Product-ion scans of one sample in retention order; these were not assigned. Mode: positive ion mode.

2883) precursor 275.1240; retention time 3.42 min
+++, >50% | 98.9761 116.0771
++, 15-50% | 70.0678 50.0025 72.0843 91.8715 97.0616 101.0830 102.0021 103.0923

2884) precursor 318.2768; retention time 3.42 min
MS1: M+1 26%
+++, >50% | 98.9817 106.0889 148.0903 256.9724 300.2647
++, 15-50% | 73.9601 88.0541 102.0930 139.1796 147.0846

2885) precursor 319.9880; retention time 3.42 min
+++, >50% | 59.0555 177.0376 234.9375 241.9686 259.2958 260.9572 275.9622 279.1441 286.3016 294.0436

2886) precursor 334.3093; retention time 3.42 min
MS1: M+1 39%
+++, >50% | 280.2770 98.9789 147.0932 227.9654
++, 15-50% | 77.0878 84.0881 90.0353 124.0293 136.9125 173.0309

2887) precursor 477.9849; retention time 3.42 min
+++, >50% | 319.2010
++, 15-50% | 50.0442 80.9717 84.0597 87.9420 121.1074 159.0341 249.1944 256.9633 260.0567

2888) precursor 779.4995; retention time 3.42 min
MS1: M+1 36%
+++, >50% | 184.0831 701.5148 761.4666
++, 15-50% | 97.0021 150.0102 181.1073 188.1090 209.9600 216.8829 223.0755

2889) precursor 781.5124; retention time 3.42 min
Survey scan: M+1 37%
+++, >50% | 781.5225
++, 15-50% | 184.0773 454.3734 703.5412 737.5397 779.4808
+, <15% | 174.0880 199.2424 200.8027 215.1540

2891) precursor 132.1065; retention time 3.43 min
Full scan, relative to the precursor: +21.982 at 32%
+++, >50% | 44.0513
++, 15-50% | 43.0387 62.9316 75.0311 100.9248 111.9356 41.0387 46.0491 48.0044 49.8951

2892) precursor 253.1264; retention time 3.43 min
+++, >50% | 96.0823
++, 15-50% | 61.0132 66.9091 84.0532 93.0485 98.9788 107.0856 118.0354 123.0686 124.1091

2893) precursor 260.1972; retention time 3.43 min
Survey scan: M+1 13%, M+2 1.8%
+++, >50% | 85.0314
++, 15-50% | 98.9774
+, <15% | 60.0815 71.0866

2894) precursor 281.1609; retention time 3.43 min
+++, >50% | 85.0301
++, 15-50% | 98.9802 72.0819 151.0291 198.9785 150.0307 60.0815 82.0324 136.0636 149.0271

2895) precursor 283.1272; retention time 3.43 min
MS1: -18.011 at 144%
+++, >50% | 136.0652
+, <15% | 98.9816 217.0939 241.9925 100.0865 119.0376 144.0495 149.0254 178.0787 58.0221

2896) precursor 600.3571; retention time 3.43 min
+++, >50% | 136.0669 199.0518 415.3350 494.3141
++, 15-50% | 69.9137 70.9907 79.0921 104.0648 106.8516 111.0660

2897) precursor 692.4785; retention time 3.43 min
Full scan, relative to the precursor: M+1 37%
+++, >50% | 184.0810
++, 15-50% | 300.7493 496.5601 570.8750 672.2305 183.8561 184.9037 200.7726 205.2278 205.9351

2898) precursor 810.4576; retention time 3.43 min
+++, >50% | 810.4534
++, 15-50% | 315.7277 400.4148 549.4025 607.6812 625.5378 158.8940 160.1863 164.0027 170.8599

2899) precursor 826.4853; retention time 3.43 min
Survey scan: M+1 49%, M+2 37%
+++, >50% | 287.1438 810.4534
++, 15-50% | 175.2227 187.1387 208.2528 210.1024 214.0997 239.8634 249.1964 257.9124

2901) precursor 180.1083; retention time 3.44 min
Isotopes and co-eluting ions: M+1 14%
+++, >50% | 108.0827
++, 15-50% | 180.1080 93.0620 56.9672
+, <15% | 134.1019 135.1079 165.0844 45.0343 137.1131 164.0747

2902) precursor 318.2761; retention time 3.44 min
+++, >50% | 318.2724
++, 15-50% | 300.2621 148.0901
+, <15% | 98.9760 147.0862 256.9744 257.9756 88.0791 216.9489 42.0624

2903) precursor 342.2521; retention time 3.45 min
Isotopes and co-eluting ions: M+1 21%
+++, >50% | 240.9988
++, 15-50% | 198.9844 98.9760 70.0654
+, <15% | 259.0060 86.1000 183.1555 214.9663 215.9627 46.0672

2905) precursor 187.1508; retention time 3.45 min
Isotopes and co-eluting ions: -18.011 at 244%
+++, >50% | 56.0523 88.0263
++, 15-50% | 80.0549 81.0514 83.0602 85.0016 94.0434 98.9746 114.0704 139.0535

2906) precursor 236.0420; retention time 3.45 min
+++, >50% | 136.0685 177.1441
++, 15-50% | 81.0476 107.0507 112.9908 119.0990 131.0774 145.0480 151.8835 220.1463

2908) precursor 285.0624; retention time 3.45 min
+++, >50% | 98.9774 136.0619 137.0703 150.0583 155.9844 207.0640 242.9794 268.1044
++, 15-50% | 70.0654 77.0112

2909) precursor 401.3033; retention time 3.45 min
+++, >50% | 86.1000 217.0504 221.9998 237.2868 277.8071 285.1089 287.9183 311.9384 314.9290 342.9268

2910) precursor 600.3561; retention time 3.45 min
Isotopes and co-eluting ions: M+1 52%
+++, >50% | 415.3435 515.7545
++, 15-50% | 60.9803 80.9021 117.0557 133.1061 184.8407 224.8019 369.8158 374.3239

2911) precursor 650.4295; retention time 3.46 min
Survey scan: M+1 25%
+++, >50% | 509.4068
++, 15-50% | 50.9068 77.0026 89.0591 133.0915 153.0183 184.0753 211.7986 315.7351 332.1192

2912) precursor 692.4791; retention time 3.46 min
+++, >50% | 184.0810 692.4760
++, 15-50% | 44.9061 66.8964 83.0794 100.9996 126.0817 137.0736 242.0274 303.2233

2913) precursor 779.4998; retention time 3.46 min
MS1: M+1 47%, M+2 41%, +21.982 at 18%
+++, >50% | 779.4958
++, 15-50% | 184.0772 701.5105
+, <15% | 124.8413 447.2504 467.9628 594.5431 692.4945 726.1487 735.5367

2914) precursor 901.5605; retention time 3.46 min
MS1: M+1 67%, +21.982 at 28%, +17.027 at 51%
+++, >50% | 575.5250
++, 15-50% | 206.0097 673.0980 779.4880 781.7811 813.8937 159.1084 184.0486 193.7715 193.9985

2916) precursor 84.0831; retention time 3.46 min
+++, >50% | 42.0359
++, 15-50% | 56.0544 41.0396
+, <15% | 43.0193 42.9014 43.9423 51.9874 54.0369 54.9384 55.0572

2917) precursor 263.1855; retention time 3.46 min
+++, >50% | 101.0109 104.9959 112.0620 199.1034 232.0853 233.0905 245.1707
++, 15-50% | 52.9719 59.0641 68.0021

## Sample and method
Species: Homo sapiens
Acquired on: ABI Sciex 6600 TripleTOF
Strain: MCF-7
Material: breast cancer cells
Genotype: wild type
Sample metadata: sample source: MCF-7 cell; treatment: Wild-type; chromatography: Reversed phase; ACQUITY UPLC BEH Amide (100 x 2.1mm,1.7um)
Data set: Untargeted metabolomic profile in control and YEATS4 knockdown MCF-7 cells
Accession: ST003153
